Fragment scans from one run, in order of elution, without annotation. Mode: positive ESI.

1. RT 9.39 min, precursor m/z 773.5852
Dominant, >50%: [184.0741]
Major, 15-50%: [773.5841]
Minor, 4-15%: [84.0802	88.0541	117.0904	120.9724	146.9891	147.1158	155.1824	175.1275	184.1130	185.0782	205.1173	219.1754	220.0029	220.1739	264.2711	267.0076	300.2191	400.0187	462.9721	463.2159	464.7017	534.2897	560.3586	631.5676	734.0228	771.6594]

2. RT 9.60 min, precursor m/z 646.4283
Dominant, >50%: [264.2685	646.4301]
Major, 15-50%: [72.9158	156.1471	234.1496	236.1667	241.1075	265.2801	280.1541	375.2054	475.2824	534.3068	535.3043	586.4081	587.4100	644.4171]
Minor, 4-15%: [130.1003	233.1915	235.1574	237.1483	251.1898	262.1411	278.7195	280.1849	311.2997	330.9102	357.0296	515.3233]

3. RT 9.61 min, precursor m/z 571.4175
Dominant, >50%: [571.4177]
Major, 15-50%: [88.0765]
Minor, 4-15%: [144.0696	149.0582	181.0495	200.1372	205.1286	219.1750	221.0477	225.1093	227.0701	241.2186	262.1767	270.2753	279.1477	288.1567	312.2263	312.3036	347.2121	403.1974	411.2966	428.2999	459.2667	488.2040	530.8992	543.2752	569.3190	569.6017]

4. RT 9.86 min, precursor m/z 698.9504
Dominant, >50%: [184.0741	698.9489]
Major, 15-50%: [87.0392	101.0932	115.0765	200.1194	203.1243	229.1415	242.2868	258.1615	261.1670	413.2603	463.2968	475.2881	561.4866	605.5521]
Minor, 4-15%: [117.0915	186.1820	271.1452	287.1822	287.6877	299.0626	307.2166	320.2138	341.2029	457.2793	515.3412	644.6101]

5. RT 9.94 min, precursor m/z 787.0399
Dominant, >50%: [184.0740]
Major, 15-50%: [117.0918	176.1336	185.0797	186.1254	215.1518	233.1777	337.2756	499.2725	783.5781	784.5704]
Minor, 4-15%: [78.9248	124.0879	159.1345	207.9940	222.9401	247.1263	273.1919	274.2011	292.0059	340.2281	500.0634	562.0815	608.3770	738.5311	783.0254	785.4960	787.0446]

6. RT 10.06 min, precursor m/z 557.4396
Dominant, >50%: [557.4379]
Minor, 4-15%: [87.0424	97.1002	102.0932	175.0882	184.8853	185.0746	204.1251	265.2631	295.1775	311.1317	311.2908	325.2649	363.1635	383.1603	419.2390	421.2252	429.3048	432.7880	445.2563	446.2484	454.4321	457.2289	457.2862	488.3627	491.3633	514.3767	555.2885]

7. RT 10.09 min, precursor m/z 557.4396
Dominant, >50%: [557.4412]
Minor, 4-15%: [87.0498	108.0486	117.0604	163.0885	183.0977	213.0968	231.0989	254.2396	260.1564	275.9787	300.2847	311.2931	315.3006	337.2033	392.2369	400.6952	415.3222	429.2390	445.2480	448.2684	457.2868	515.3330	516.4391	520.8939	538.5164	555.3651	555.4086]

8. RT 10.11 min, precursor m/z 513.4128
Dominant, >50%: [513.4132]
Minor, 4-15%: [124.0902	158.9615	179.8705	193.0827	195.1015	217.0728	223.1747	228.2306	230.2441	256.2520	256.2751	257.2655	274.8005	283.1687	283.2625	283.3011	284.2793	294.2863	301.1321	311.2118	321.0726	358.3301	413.3872	426.7871	469.3062	511.3866	511.4945]

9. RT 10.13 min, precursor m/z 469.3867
Dominant, >50%: [469.3871]
Minor, 4-15%: [133.0829	270.2492	463.3911]
Trace, <4%: [93.0724	111.0444	111.0800	145.0998	166.0208	193.0828	204.1030	209.1539	215.0889	226.1125	241.7468	254.2520	267.2771	281.1373	295.1532	306.2836	310.9560	323.1563	327.3112	358.3492	369.3526	463.3183	466.3593	466.4342]

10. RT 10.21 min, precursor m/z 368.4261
Dominant, >50%: [368.4255]
Major, 15-50%: [324.3271]
Minor, 4-15%: [129.0188	149.1335	156.0479	165.1179	184.0698	186.2391	193.9789	205.0120	219.2369	236.2309	239.8961	256.0270	257.1447	261.1318	264.2731	268.2693	296.1480	309.1815	321.2261	330.1731	349.3342]

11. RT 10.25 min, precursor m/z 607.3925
Dominant, >50%: [495.2666]
Major, 15-50%: [80.9706	123.9442	177.1272	277.8308	321.1228	355.0717	394.3653	439.2089	493.2782	496.2766	551.3298	552.3406	559.3237	605.3926]
Minor, 4-15%: [90.9066	92.9938	107.9658	133.0898	135.0808	225.0766	231.0866	266.2837	272.2529	289.0956	362.3530	401.3038	541.2225]

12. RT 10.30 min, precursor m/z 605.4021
Dominant, >50%: [207.0608	602.4399	603.4369	605.3999]
Major, 15-50%: [107.0899	128.1488	163.0751	191.1104	197.0838	207.1009	225.0735	226.0799	227.0889	264.1926	281.1410	347.2681	378.1935	421.2170	433.2514	490.3143	491.3230	495.2716	545.3885	551.3374	586.5241	603.5070	603.5717]
Minor, 4-15%: [166.1004]

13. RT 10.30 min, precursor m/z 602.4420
Dominant, >50%: [602.4398]
Major, 15-50%: [179.0733	192.1037	207.0723	225.0736	376.1733	488.2972	490.3088	491.3098	545.3879	600.4250]
Minor, 4-15%: [144.0769	145.0712	146.9231	151.0747	223.0979	227.0984	249.0712	263.1680	264.2960	283.1411	295.1536	304.1135	334.2348	350.6956	407.2354	487.3266	600.5634]

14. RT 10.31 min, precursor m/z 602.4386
Dominant, >50%: [602.4380]
Major, 15-50%: [225.0770	600.4221]
Minor, 4-15%: [101.9024	115.0771	161.0594	180.0759	181.0857	181.1231	197.0733	227.0923	255.0609	278.1391	279.2009	293.1691	299.1556	353.0183	363.1821	375.0592	419.2444	439.3379	470.2717	488.2965	490.3125	491.3181	493.2903	545.3989	547.3859]

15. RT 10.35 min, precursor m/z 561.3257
Dominant, >50%: [282.2769	363.1702]
Major, 15-50%: [281.2955	299.3080	307.1103	308.1090	309.3257	310.3113	419.2359	559.3845	559.5117	561.3237]
Minor, 4-15%: [135.1154	251.0431	265.2723	271.1484	280.2679	281.1838	285.1510	291.2930	293.0973	327.3312	335.0050	359.2488	364.1701	420.2487	515.3163	540.5885]

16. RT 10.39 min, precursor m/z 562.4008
Dominant, >50%: [282.2794	310.3117]
Major, 15-50%: [299.3049	309.3247	311.3149	327.3365	363.1723	560.5164]
Minor, 4-15%: [141.0177	181.0537	196.1500	216.9150	225.9274	251.0446	281.2930	283.2811	299.1626	307.1174	364.1729	375.1595	396.2388	419.2373	420.2456	430.2507	461.2714	475.3028	559.5161	560.3939]

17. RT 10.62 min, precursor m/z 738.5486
Dominant, >50%: [738.5485]
Major, 15-50%: [184.0725]
Minor, 4-15%: [66.9753	96.8672	133.0851	146.9976	164.0047	175.1274	185.0744	200.1203	203.1263	205.1969	249.1430	355.0753	454.2663	576.5125	605.5468	614.8173	617.5040	618.5070	624.3918	649.0643	657.7889	663.7162	709.7807	734.5631	735.4563	736.4555]

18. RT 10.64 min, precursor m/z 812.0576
Dominant, >50%: [87.0438	200.1188	203.1251	229.1435	258.1658	261.1701]
Major, 15-50%: [88.0447	117.0904	145.0881	184.0738	186.1224	231.1681	262.1702	273.2048	284.7049	287.1871	305.2095	316.2024	349.7539	377.2578	495.1284	515.3323	673.5977	738.5640	777.6063	796.6627	808.5139	808.6131]

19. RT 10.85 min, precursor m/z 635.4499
Dominant, >50%: [264.2687	635.4498]
Major, 15-50%: [258.1563	265.2746	282.2817	521.3130	524.3339	633.4326]
Minor, 4-15%: [52.9878	95.0796	122.1032	123.0430	139.1450	147.0798	205.1545	251.2626	264.3050	269.1298	283.2923	355.1320	428.6667	449.3529	497.2767	565.5518	600.6170	603.4020	617.3542	632.3946]

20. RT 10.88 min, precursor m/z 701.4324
Dominant, >50%: [701.4301]
Major, 15-50%: [184.0732	264.2713]
Minor, 4-15%: [87.0461	129.0528	165.9237	182.1039	185.0727	200.1234	206.1437	264.3090	265.2673	283.2917	284.8127	286.1663	417.2813	432.3376	452.2991	481.2419	560.5239	589.3069	597.3917	644.3470	645.3585	646.4447	647.3649	663.4612	699.3781]

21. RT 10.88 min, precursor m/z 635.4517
Dominant, >50%: [264.2699	635.4497]
Major, 15-50%: [82.0656	207.1324	252.2626	265.2704	282.2763	283.2632	368.3987	537.3271	633.4339]
Minor, 4-15%: [213.1317	227.2052	268.2632	269.3028	309.3287	311.3072	354.1850	354.3796	375.3138	377.9719	490.3682	521.3311	572.5844	592.5575	631.4312	633.3157	633.6159]

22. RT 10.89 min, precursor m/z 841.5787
Dominant, >50%: [87.0440	200.1205	229.1437]
Major, 15-50%: [69.0954	99.0779	117.0896	130.9498	145.0874	157.1251	158.1209	186.1390	201.1286	203.1322	230.1481	233.1746	244.1796	258.1632	261.1747	287.1861	293.2103	319.2052	320.2126	359.1969	517.8859	568.4394	838.4941	839.6622	841.5770]

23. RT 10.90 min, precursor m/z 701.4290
Dominant, >50%: [701.4297]
Major, 15-50%: [184.0741	264.2716]
Minor, 4-15%: [87.0442	99.0748	111.0800	117.0903	148.1785	175.1301	203.1278	252.2668	282.2882	300.0639	317.0039	319.2091	414.2772	414.8033	441.8831	475.2898	495.0092	552.1679	597.8864	645.3606	665.4637	698.4349	699.2652	699.4702	699.5333]

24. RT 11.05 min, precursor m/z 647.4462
Dominant, >50%: [264.2671]
Major, 15-50%: [211.2001	252.2700	265.2768	644.5038]
Minor, 4-15%: [100.0765	111.1114	141.0318	152.1760	193.0538	198.2183	214.0843	216.9149	221.1542	241.0952	282.2746	284.1519	286.1460	305.1506	322.1780	323.1850	351.8912	434.2735	475.3158	537.4185	629.7132	630.6064	645.4890]

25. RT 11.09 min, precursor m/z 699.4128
Dominant, >50%: [699.4157]
Major, 15-50%: [264.0986]
Minor, 4-15%: [117.0925	125.1332	135.0023	137.0960	167.0598	173.1574	184.0709	187.0756	215.1385	223.0828	226.2112	226.9563	285.8566	294.9347	302.9772	313.3126	314.8627	331.1815	365.2252	445.2533	504.0681	529.3843	575.4983	590.3715	616.5515	645.3596]

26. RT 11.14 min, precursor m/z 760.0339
Dominant, >50%: [184.0733]
Major, 15-50%: [102.0810	203.1302	206.1383	258.1753	661.6269]
Minor, 4-15%: [87.0434	157.1239	177.1199	184.1076	194.9491	287.0948	291.2215	302.1060	329.3176	331.2431	343.2528	380.2705	435.0320	506.9151	531.2475	593.4280	601.4449	644.5146	688.6071	755.6139	757.5532	758.4525]

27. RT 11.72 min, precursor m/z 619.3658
Dominant, >50%: [540.0062	619.3701]
Major, 15-50%: [103.0010	157.0876	204.9779	247.9361	282.2712	284.2660	288.9302	290.9238	329.9577	331.9482	336.9586	354.9521	393.9837	398.2198	413.9741	457.9432	475.9872	477.9980	540.1042	558.0187	583.9559	616.0458	617.4133	617.5664]
Minor, 4-15%: [373.9749	494.0768]

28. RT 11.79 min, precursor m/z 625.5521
Dominant, >50%: [622.0262]
Major, 15-50%: [115.0856	351.2998	369.3122	540.0068	623.0339	623.5183	624.0303]
Minor, 4-15%: [63.0110	90.9805	107.0034	117.0940	233.1673	245.1556	270.0402	300.3017	333.2838	354.3145	387.3242	458.9857	462.9506	541.0020	546.3632	556.9334	558.0129	607.5591	622.7427	623.5975]

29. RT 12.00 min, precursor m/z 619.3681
Dominant, >50%: [619.3662]
Major, 15-50%: [102.9992	125.9898	156.8812	200.8611	206.9697	242.2919	287.9484	331.9609	335.9420	355.3050	370.9523	373.9740	393.9668	395.9628	413.9758	438.9601	455.9924	457.9995	465.0243	475.9967	477.9980	494.0171	540.0114	558.0219	573.3672	615.3862	617.4547]

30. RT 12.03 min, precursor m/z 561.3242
Dominant, >50%: [559.3837	561.3240]
Major, 15-50%: [559.5185]
Minor, 4-15%: [95.0873	103.0353	107.9680	140.9682	158.9593	165.9314	269.2277	323.8468	329.2421	330.8492	366.9883	389.2427	430.3475	433.4335	457.2715	458.2795	473.2557	478.3201	489.1758	515.3604	516.3289	517.0809	523.9562	558.5612	559.2585]

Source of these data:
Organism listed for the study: Homo sapiens
Instrument: maXis
Preparation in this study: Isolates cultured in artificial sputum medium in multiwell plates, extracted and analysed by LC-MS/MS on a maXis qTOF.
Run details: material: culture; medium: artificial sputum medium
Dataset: CF Strains ASM Media
Accession: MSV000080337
